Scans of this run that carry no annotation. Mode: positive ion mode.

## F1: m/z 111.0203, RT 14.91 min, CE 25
m/e	RelativeIntensity
111.020	0.07
108.958	0.10
106.015	0.14
99.013	0.06
97.009	0.56
96.009	0.48
90.948	0.16
88.004	0.09
87.004	1.00
77.999	0.06
72.937	0.09
69.045	0.06

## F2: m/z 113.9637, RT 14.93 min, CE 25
m/e	RelativeIntensity
99.939	0.30
97.065	0.54
96.081	0.89
91.057	0.61
91.001	0.28
86.060	0.50
79.054	0.66
72.937	0.40
71.029	0.86
69.070	1.00
68.050	0.38
55.054	0.28

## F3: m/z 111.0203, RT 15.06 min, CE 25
m/e	RelativeIntensity
108.958	0.05
97.009	0.14
96.009	0.06
90.948	0.14
88.004	0.51
87.004	1.00
77.999	0.28
72.937	0.09

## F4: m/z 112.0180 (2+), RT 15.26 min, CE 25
m/e	RelativeIntensity
202.078	0.13
135.970	0.17
133.975	0.24
118.967	0.10
117.959	0.21
116.972	0.13
115.964	0.42
112.018	0.15
109.515	0.36
108.518	0.41
107.013	0.16
106.015	0.25
100.510	0.20
99.512	0.23
98.007	0.58
97.010	1.00
88.503	0.12
88.004	0.18

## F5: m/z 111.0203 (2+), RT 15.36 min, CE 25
m/e	RelativeIntensity
154.990	0.14
133.975	0.15
131.974	0.63
116.972	0.10
115.964	0.22
113.964	0.70
111.020	0.08
108.517	0.21
106.015	0.14
99.512	0.15
98.512	0.71
97.010	0.49
96.009	0.49
90.948	0.07
88.004	0.09
87.506	0.07
87.004	1.00
69.045	0.06

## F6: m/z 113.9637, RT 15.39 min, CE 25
m/e	RelativeIntensity
96.081	0.74
86.060	0.54
79.054	0.75
72.038	0.29
71.029	1.00
69.070	0.69
68.055	0.26
68.050	0.33
55.054	0.36

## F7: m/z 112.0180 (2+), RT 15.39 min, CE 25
m/e	RelativeIntensity
202.078	0.11
173.544	0.04
150.958	0.05
135.970	0.11
133.975	0.18
118.967	0.06
117.959	0.25
116.972	0.12
115.964	0.40
112.018	0.07
100.510	0.18
99.512	0.28
98.007	0.16
97.009	0.30
89.002	0.60
88.506	0.07
88.503	0.12
88.004	1.00

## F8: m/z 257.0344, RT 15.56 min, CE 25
m/e	RelativeIntensity
228.102	0.39
202.078	1.00
192.945	0.47
182.096	0.50
170.002	0.46
163.937	0.34
150.941	0.32
141.959	0.43
139.128	0.31
90.033	0.36
73.999	0.34

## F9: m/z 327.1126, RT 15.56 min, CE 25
m/e	RelativeIntensity
325.305	0.04
313.832	0.04
283.174	0.04
277.046	0.04
251.001	0.12
233.806	0.05
202.078	0.13
196.842	0.04
188.013	0.07
174.992	0.27
171.110	0.05
98.984	1.00
89.060	0.07

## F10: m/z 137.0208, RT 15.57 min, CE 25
m/e	RelativeIntensity
137.025	1.00
109.011	0.36
95.049	0.06

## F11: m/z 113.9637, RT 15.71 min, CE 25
m/e	RelativeIntensity
97.048	0.35
96.081	0.73
91.001	0.38
86.060	0.84
84.105	0.31
80.034	1.00
79.054	0.34
71.029	0.47
69.070	0.54
68.050	0.52
53.082	0.26

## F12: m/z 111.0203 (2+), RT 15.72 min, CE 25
m/e	RelativeIntensity
154.990	0.17
133.975	0.17
131.974	0.65
116.972	0.09
115.964	0.25
113.964	0.81
111.020	0.12
108.958	0.07
108.518	0.32
106.015	0.13
99.512	0.15
98.512	0.84
97.009	0.61
96.009	0.62
90.948	0.07
88.004	0.07
87.004	1.00
72.937	0.07

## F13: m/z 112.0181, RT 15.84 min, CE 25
m/e	RelativeIntensity
98.007	0.24
97.010	0.32
91.877	0.04
89.002	0.71
88.004	1.00
57.935	0.07

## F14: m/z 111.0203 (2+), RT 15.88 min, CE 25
m/e	RelativeIntensity
173.544	0.04
133.974	0.09
131.974	0.28
116.972	0.05
115.964	0.21
113.964	0.68
99.512	0.16
98.512	0.27
97.010	0.14
96.009	0.06
90.948	0.07
89.507	0.10
88.503	0.06
88.004	0.53
87.004	1.00
77.999	0.32
72.937	0.04
69.045	0.04

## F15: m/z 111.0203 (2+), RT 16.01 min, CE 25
m/e	RelativeIntensity
133.975	0.10
131.974	0.30
116.972	0.07
115.964	0.18
113.964	0.76
108.958	0.05
99.512	0.14
98.512	0.21
97.009	0.13
96.009	0.08
90.948	0.08
89.507	0.08
88.004	0.47
87.506	0.04
87.004	1.00
77.999	0.27
72.937	0.05
69.045	0.04

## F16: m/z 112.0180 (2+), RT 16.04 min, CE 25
m/e	RelativeIntensity
202.078	0.13
173.546	0.07
150.933	0.07
135.970	0.13
133.975	0.17
118.967	0.07
117.959	0.31
116.972	0.10
115.964	0.51
100.510	0.21
99.512	0.33
98.007	0.25
97.010	0.42
89.002	0.70
88.503	0.15
88.004	1.00
79.498	0.08
78.999	0.07

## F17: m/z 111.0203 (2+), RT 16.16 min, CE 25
m/e	RelativeIntensity
133.975	0.10
131.974	0.27
116.972	0.05
115.964	0.19
113.964	0.69
99.512	0.14
98.512	0.22
97.010	0.17
96.009	0.06
90.948	0.06
89.507	0.11
88.503	0.06
88.004	0.53
87.506	0.07
87.004	1.00
77.999	0.28
72.937	0.05
69.045	0.06

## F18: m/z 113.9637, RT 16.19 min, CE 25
m/e	RelativeIntensity
100.006	0.53
99.006	0.57
96.081	0.67
91.001	0.67
89.020	0.43
86.060	0.82
80.034	0.97
79.054	0.93
75.986	0.51
71.029	0.79
69.070	1.00
68.050	0.74

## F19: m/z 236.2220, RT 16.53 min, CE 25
m/e	RelativeIntensity
202.078	0.75
195.088	1.00
172.977	0.39
150.954	0.25
150.944	0.23
150.932	0.30
59.049	0.26

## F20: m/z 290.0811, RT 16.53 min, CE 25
m/e	RelativeIntensity
290.081	0.15
286.109	0.18
263.094	0.83
262.098	0.10
246.055	0.25
210.019	0.95
203.037	0.10
202.078	0.28
192.008	0.16
189.991	0.10
185.026	0.16
169.018	0.16
146.974	0.10
146.002	1.00
143.987	0.11
129.971	0.15
118.942	0.12
59.906	0.10

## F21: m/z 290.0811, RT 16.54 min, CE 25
m/e	RelativeIntensity
263.094	1.00
245.083	0.95
224.987	0.16
205.052	0.21
203.037	0.13
202.078	0.52
192.008	0.51
187.041	0.26
185.026	0.56
159.990	0.18
150.936	0.32
146.974	0.19
146.002	0.49
127.992	0.30
90.019	0.14
77.890	0.14

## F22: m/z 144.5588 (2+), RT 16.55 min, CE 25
m/e	RelativeIntensity
253.555	0.04
202.560	0.04
202.078	0.13
199.386	0.04
173.543	0.07
153.625	0.04
150.932	0.06
122.019	0.14
121.966	1.00
103.956	0.13
100.076	0.06
99.044	0.09
98.060	0.48
70.065	0.20
62.929	0.18

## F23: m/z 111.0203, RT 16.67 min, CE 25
m/e	RelativeIntensity
111.020	0.14
108.958	0.11
106.015	0.18
99.014	0.08
97.009	0.60
96.009	0.47
90.948	0.20
88.004	0.08
87.004	1.00
72.937	0.12
69.045	0.09

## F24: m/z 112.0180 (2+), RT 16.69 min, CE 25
m/e	RelativeIntensity
202.078	0.14
150.935	0.07
135.970	0.17
133.975	0.18
118.967	0.09
117.959	0.34
116.972	0.12
115.964	0.57
100.510	0.24
99.512	0.39
98.007	0.31
97.009	0.42
90.507	0.07
89.002	0.67
88.506	0.10
88.503	0.31
88.004	1.00
78.999	0.07

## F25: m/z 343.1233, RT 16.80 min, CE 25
m/e	RelativeIntensity
299.935	0.26
271.735	0.22
217.957	1.00
202.078	0.87
194.940	0.36
163.076	0.41
150.935	0.39
133.086	0.29
121.866	0.24
115.075	0.24
95.016	0.31

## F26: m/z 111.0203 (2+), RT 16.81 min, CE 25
m/e	RelativeIntensity
133.975	0.09
131.974	0.28
116.972	0.05
115.964	0.24
113.964	0.72
108.958	0.06
99.512	0.17
98.512	0.27
97.010	0.16
96.009	0.08
90.948	0.08
89.507	0.10
88.503	0.05
88.004	0.56
87.506	0.05
87.004	1.00
77.999	0.31
69.045	0.06

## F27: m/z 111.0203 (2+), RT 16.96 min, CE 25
m/e	RelativeIntensity
156.991	0.09
154.990	0.22
133.975	0.18
131.974	0.69
116.972	0.11
115.964	0.25
113.964	0.83
111.020	0.12
108.517	0.38
106.015	0.18
99.512	0.23
98.512	0.98
97.009	0.65
96.009	0.55
90.948	0.10
88.004	0.08
87.004	1.00
69.045	0.10

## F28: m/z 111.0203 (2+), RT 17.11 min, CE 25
m/e	RelativeIntensity
156.990	0.06
154.990	0.22
133.975	0.20
131.974	0.59
116.972	0.10
115.964	0.31
113.964	0.73
111.020	0.19
108.517	0.35
106.015	0.18
99.512	0.19
99.014	0.07
98.512	0.93
97.009	0.61
96.009	0.59
90.948	0.09
87.004	1.00
69.045	0.09

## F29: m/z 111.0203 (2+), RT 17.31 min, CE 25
m/e	RelativeIntensity
156.991	0.09
154.990	0.22
133.975	0.22
131.974	0.64
116.972	0.10
115.964	0.29
113.964	0.82
111.020	0.19
108.518	0.39
106.015	0.15
99.512	0.19
99.014	0.09
98.512	0.93
97.009	0.66
96.009	0.54
88.004	0.08
87.004	1.00
69.045	0.09

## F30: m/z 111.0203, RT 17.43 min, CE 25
m/e	RelativeIntensity
108.958	0.06
97.010	0.18
96.009	0.05
90.948	0.14
88.004	0.64
87.004	1.00
77.999	0.34
72.937	0.10
69.045	0.09

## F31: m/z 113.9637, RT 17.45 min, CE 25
m/e	RelativeIntensity
96.081	0.64
86.060	0.92
79.054	0.53
72.081	0.51
71.029	1.00
69.070	0.88
68.050	0.33
62.024	0.34

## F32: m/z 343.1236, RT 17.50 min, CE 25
m/e	RelativeIntensity
325.256	0.39
237.067	0.32
232.058	0.28
217.956	0.44
212.951	0.39
202.078	1.00
163.076	0.45
88.867	0.29
77.088	0.28
74.022	0.35

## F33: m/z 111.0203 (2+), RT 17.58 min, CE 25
m/e	RelativeIntensity
133.975	0.12
131.974	0.32
116.972	0.08
115.964	0.26
113.964	0.82
99.512	0.28
98.512	0.28
97.010	0.21
96.009	0.06
90.948	0.10
89.507	0.14
88.503	0.05
88.004	0.65
87.506	0.06
87.004	1.00
77.999	0.31
72.937	0.07
69.045	0.07

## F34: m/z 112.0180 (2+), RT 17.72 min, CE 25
m/e	RelativeIntensity
202.078	0.11
173.543	0.05
135.970	0.11
133.974	0.18
118.967	0.07
117.959	0.25
116.972	0.16
115.964	0.39
100.510	0.22
99.512	0.34
98.007	0.20
97.010	0.21
90.507	0.08
89.002	0.64
88.503	0.14
88.004	1.00
79.997	0.06
78.999	0.06

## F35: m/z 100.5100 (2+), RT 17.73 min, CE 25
m/e	RelativeIntensity
83.086	0.10
60.044	1.00
55.054	0.07

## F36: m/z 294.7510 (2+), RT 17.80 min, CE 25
m/e	RelativeIntensity
500.346	0.23
376.462	0.25
351.870	0.23
327.066	0.26
293.007	0.25
277.217	0.22
238.140	0.90
220.129	1.00
202.078	0.70
185.639	0.20
173.548	0.34
156.614	0.22
153.937	0.22
115.507	0.21
109.919	0.20
101.552	0.21
95.086	0.27
89.675	0.18

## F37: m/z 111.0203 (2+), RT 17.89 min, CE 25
m/e	RelativeIntensity
133.975	0.11
131.974	0.26
116.972	0.08
115.964	0.25
113.964	0.67
99.512	0.21
98.512	0.26
97.009	0.18
96.009	0.05
90.948	0.05
89.507	0.12
88.503	0.06
88.004	0.64
87.004	1.00
77.999	0.25
69.045	0.07

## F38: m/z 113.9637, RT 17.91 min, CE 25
m/e	RelativeIntensity
91.057	0.33
91.001	0.30
86.060	0.54
80.034	1.00
79.054	0.44
71.061	0.29
71.029	0.62
69.070	0.65
68.050	0.42

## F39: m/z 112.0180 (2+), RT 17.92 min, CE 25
m/e	RelativeIntensity
202.078	0.11
135.970	0.13
133.975	0.25
118.967	0.08
117.959	0.30
116.972	0.14
116.962	0.06
115.964	0.51
100.510	0.22
100.011	0.06
99.512	0.35
98.007	0.23
97.009	0.27
90.507	0.05
89.002	0.83
88.506	0.08
88.503	0.19
88.004	1.00

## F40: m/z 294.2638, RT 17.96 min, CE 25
m/e	RelativeIntensity
249.207	0.69
238.139	0.63
221.279	0.32
220.129	0.50
202.078	1.00
201.157	0.32
166.828	0.33
150.953	0.43
101.060	0.51
59.049	0.52
58.946	0.44

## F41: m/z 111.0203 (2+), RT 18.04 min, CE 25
m/e	RelativeIntensity
173.546	0.10
156.991	0.07
154.990	0.17
133.975	0.22
131.974	0.69
116.972	0.12
115.964	0.35
113.964	0.78
111.020	0.19
108.518	0.50
106.015	0.18
99.512	0.22
98.512	0.97
97.009	0.77
96.009	0.52
90.948	0.11
87.004	1.00
69.045	0.09

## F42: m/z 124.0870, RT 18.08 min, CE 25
m/e	RelativeIntensity
124.087	1.00
100.033	0.06
96.045	0.06
90.020	0.09
88.023	0.14
83.049	0.06
82.053	0.07

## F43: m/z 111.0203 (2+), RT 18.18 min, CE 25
m/e	RelativeIntensity
156.990	0.08
154.990	0.18
133.975	0.21
131.974	0.59
116.972	0.12
115.964	0.33
113.964	0.65
111.020	0.15
108.518	0.43
106.015	0.19
99.512	0.27
99.014	0.08
98.512	0.93
97.009	0.75
96.009	0.50
88.004	0.09
87.004	1.00
69.045	0.16

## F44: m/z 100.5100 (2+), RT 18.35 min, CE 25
m/e	RelativeIntensity
83.086	0.08
60.044	1.00
55.054	0.08

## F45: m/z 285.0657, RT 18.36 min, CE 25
m/e	RelativeIntensity
262.074	1.00
238.131	0.25
202.078	0.88
198.034	0.31
191.001	0.32
188.014	0.31
179.001	0.42
176.985	0.28
159.969	0.61
158.844	0.27
141.959	0.33
118.967	0.48
105.847	0.27
93.917	0.24
92.944	0.26

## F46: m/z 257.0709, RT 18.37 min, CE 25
m/e	RelativeIntensity
215.977	0.39
202.078	1.00
182.096	0.33
150.940	0.39
150.934	0.54
133.907	0.33
100.943	0.30
76.980	0.30

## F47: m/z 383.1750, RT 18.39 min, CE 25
m/e	RelativeIntensity
253.947	0.18
226.884	0.16
216.044	0.60
202.078	0.58
198.033	0.37
188.013	1.00
171.004	0.18
164.939	0.16
159.982	0.38
110.857	0.17

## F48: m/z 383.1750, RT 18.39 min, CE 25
m/e	RelativeIntensity
364.275	0.30
229.993	0.32
202.078	1.00
198.034	0.72
188.013	0.60
170.002	0.42
159.981	0.33
150.944	0.39
150.938	0.42
150.930	0.33
129.880	0.30
127.112	0.34
106.066	0.35

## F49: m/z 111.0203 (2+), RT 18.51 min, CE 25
m/e	RelativeIntensity
173.546	0.12
154.990	0.21
133.975	0.30
131.974	0.70
116.972	0.12
115.964	0.49
113.964	0.79
111.020	0.23
108.518	0.56
106.015	0.20
99.512	0.26
98.512	0.99
97.009	0.87
96.009	0.56
90.948	0.10
88.503	0.10
87.004	1.00
69.045	0.13

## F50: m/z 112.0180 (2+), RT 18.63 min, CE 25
m/e	RelativeIntensity
202.078	0.13
173.545	0.06
135.970	0.11
133.975	0.18
118.967	0.09
117.959	0.26
116.972	0.09
116.962	0.06
115.964	0.44
100.510	0.18
99.512	0.34
98.007	0.21
97.010	0.33
89.002	0.64
88.506	0.09
88.503	0.33
88.004	1.00
79.498	0.06

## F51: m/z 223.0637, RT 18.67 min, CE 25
m/e	RelativeIntensity
223.064	0.13
202.078	0.11
200.972	0.51
182.985	0.10
179.999	0.05
178.990	0.12
177.956	0.36
177.054	0.25
174.993	0.08
159.969	0.24
156.983	0.16
155.975	0.52
149.023	1.00
141.959	0.13
132.959	0.14
131.974	0.11
113.964	0.25
110.082	0.04

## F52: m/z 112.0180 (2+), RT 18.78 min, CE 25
m/e	RelativeIntensity
202.078	0.16
135.970	0.21
133.975	0.28
117.959	0.27
116.972	0.20
115.964	0.50
112.018	0.20
109.515	0.53
108.518	0.68
107.013	0.33
106.015	0.40
100.510	0.36
100.011	0.23
99.512	0.30
98.007	0.58
97.010	1.00
88.503	0.23
88.004	0.11

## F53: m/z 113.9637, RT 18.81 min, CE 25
m/e	RelativeIntensity
99.006	0.50
96.081	0.95
91.058	0.70
86.060	0.88
83.999	0.35
80.034	1.00
79.054	0.34
69.070	0.74
68.050	0.64

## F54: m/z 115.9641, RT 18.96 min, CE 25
m/e	RelativeIntensity
88.076	0.36
74.096	0.21
74.060	1.00
70.065	0.98

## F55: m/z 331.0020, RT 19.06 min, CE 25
m/e	RelativeIntensity
307.212	0.05
252.997	0.07
239.113	0.05
176.989	0.16
174.992	0.10
171.014	0.12
98.984	1.00

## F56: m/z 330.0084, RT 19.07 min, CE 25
m/e	RelativeIntensity
307.212	0.05
252.997	0.07
176.989	0.12
174.992	0.16
171.014	0.08
98.984	1.00

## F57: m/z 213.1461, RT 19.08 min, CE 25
m/e	RelativeIntensity
213.146	1.00
202.078	0.27
172.956	0.23
167.951	0.09
149.940	0.45
131.930	0.11
131.913	0.10
95.085	0.09

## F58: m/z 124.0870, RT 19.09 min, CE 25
m/e	RelativeIntensity
124.087	1.00
120.018	0.04
96.044	0.08
95.878	0.04
83.049	0.05

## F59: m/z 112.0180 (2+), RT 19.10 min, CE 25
m/e	RelativeIntensity
202.078	0.16
150.940	0.08
150.929	0.09
135.970	0.21
133.975	0.17
118.967	0.12
117.959	0.41
116.972	0.22
116.962	0.08
115.964	0.60
100.510	0.29
99.512	0.42
98.007	0.29
97.009	0.26
89.002	0.78
88.503	0.23
88.004	1.00
78.999	0.11

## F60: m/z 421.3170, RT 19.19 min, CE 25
m/e	RelativeIntensity
421.317	0.18
377.262	0.16
376.259	1.00

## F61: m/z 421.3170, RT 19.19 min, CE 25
m/e	RelativeIntensity
421.317	0.18
378.265	0.07
377.262	0.69
376.259	1.00

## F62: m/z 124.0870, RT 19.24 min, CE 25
m/e	RelativeIntensity
124.087	1.00
96.044	0.06
82.053	0.05
79.018	0.12
66.975	0.04
64.024	0.04
60.967	0.05

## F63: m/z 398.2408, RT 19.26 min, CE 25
m/e	RelativeIntensity
398.302	0.01
398.290	0.01
398.241	1.00

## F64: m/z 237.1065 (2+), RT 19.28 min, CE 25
m/e	RelativeIntensity
393.063	0.29
245.484	0.29
224.600	0.39
202.078	0.96
199.041	0.27
195.088	0.64
173.994	0.33
173.548	0.83
173.539	0.51
172.977	1.00
160.331	0.28
126.972	0.52
103.840	0.29
98.337	0.26
93.134	0.29
92.271	0.30
74.130	0.28

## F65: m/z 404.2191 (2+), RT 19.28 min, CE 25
m/e	RelativeIntensity
473.205	0.09
434.176	0.18
433.182	0.16
432.179	0.78
404.221	0.14
377.263	0.13
376.259	1.00
302.185	0.05
202.078	0.06
173.547	0.07

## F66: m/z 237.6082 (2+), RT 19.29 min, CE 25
m/e	RelativeIntensity
447.931	0.28
300.031	0.28
282.934	0.25
247.253	0.29
202.078	0.84
190.988	0.32
183.801	0.25
173.547	1.00
173.540	0.25
172.977	0.88
155.295	0.27
154.967	0.36
140.545	0.26
120.979	0.26
108.133	0.26
70.943	0.25

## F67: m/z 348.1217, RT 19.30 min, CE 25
m/e	RelativeIntensity
348.122	1.00
307.213	0.44
296.110	0.19
271.056	0.20
202.078	0.61
169.109	0.19
156.116	0.20
150.935	0.22
105.938	0.20
74.012	0.19

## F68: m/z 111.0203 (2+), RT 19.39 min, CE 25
m/e	RelativeIntensity
156.991	0.11
154.990	0.23
133.975	0.24
131.974	0.74
116.972	0.11
115.964	0.43
113.964	0.85
111.020	0.28
108.518	0.47
106.015	0.20
99.512	0.33
99.013	0.12
98.512	1.00
97.009	0.93
96.009	0.52
88.503	0.11
87.004	0.97
69.045	0.15

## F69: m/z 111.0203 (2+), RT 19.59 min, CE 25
m/e	RelativeIntensity
156.991	0.10
154.990	0.23
133.975	0.31
131.974	0.70
116.972	0.17
115.964	0.45
113.964	0.72
111.020	0.29
108.518	0.64
106.015	0.30
99.512	0.45
98.512	1.00
97.010	1.00
96.009	0.65
88.503	0.16
88.004	0.11
87.004	0.93
69.045	0.23

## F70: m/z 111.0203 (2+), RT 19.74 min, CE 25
m/e	RelativeIntensity
154.990	0.18
133.975	0.23
131.974	0.62
116.972	0.14
115.964	0.39
113.964	0.79
111.020	0.36
108.518	0.55
106.015	0.26
100.011	0.10
99.512	0.28
98.512	1.00
97.009	0.99
96.009	0.51
88.503	0.18
88.004	0.11
87.004	0.96
69.045	0.23

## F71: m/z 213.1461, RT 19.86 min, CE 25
m/e	RelativeIntensity
213.146	1.00
202.078	0.32
200.127	0.11
172.957	0.13
150.933	0.20
149.940	0.54
148.944	0.19
141.967	0.11
140.094	0.13
131.930	0.33
120.141	0.10
115.957	0.11
73.107	0.10
69.970	0.11
54.055	0.11

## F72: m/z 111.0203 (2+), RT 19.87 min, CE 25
m/e	RelativeIntensity
173.546	0.14
154.990	0.20
133.975	0.22
131.974	0.56
116.972	0.14
115.964	0.40
113.964	0.68
111.020	0.23
108.518	0.47
106.015	0.14
100.011	0.15
99.512	0.29
98.512	0.92
97.009	1.00
96.009	0.50
88.004	0.11
87.004	0.80
69.045	0.21

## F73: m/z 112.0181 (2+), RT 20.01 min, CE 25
m/e	RelativeIntensity
202.078	0.15
173.547	0.12
135.970	0.17
133.975	0.27
117.959	0.32
116.972	0.12
116.962	0.10
115.964	0.61
100.510	0.27
100.011	0.08
99.512	0.39
98.961	0.07
98.007	0.22
97.009	0.21
89.002	0.74
88.506	0.13
88.503	0.24
88.004	1.00

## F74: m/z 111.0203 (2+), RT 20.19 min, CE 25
m/e	RelativeIntensity
202.078	0.08
133.975	0.18
131.974	0.24
116.972	0.12
115.964	0.41
113.964	0.69
99.512	0.37
98.512	0.27
97.010	0.26
96.009	0.07
90.948	0.08
89.507	0.12
88.503	0.12
88.004	1.00
87.004	0.98
79.498	0.07
77.999	0.32
69.045	0.18

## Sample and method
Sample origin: Homo sapiens
MS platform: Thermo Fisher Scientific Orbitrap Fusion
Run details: extract: methanol; clinical group: maternal vitamin D sufficient (25-D >45 ng/mL); material: breast milk; chromatography: Reversed phase; Phenomenex Luna C18 (100 mm x 1 mm, 3-micron, 100 angstrom Pore); sample source: Maternal Breast Milk MS Ionization; vitamin d status: High
Data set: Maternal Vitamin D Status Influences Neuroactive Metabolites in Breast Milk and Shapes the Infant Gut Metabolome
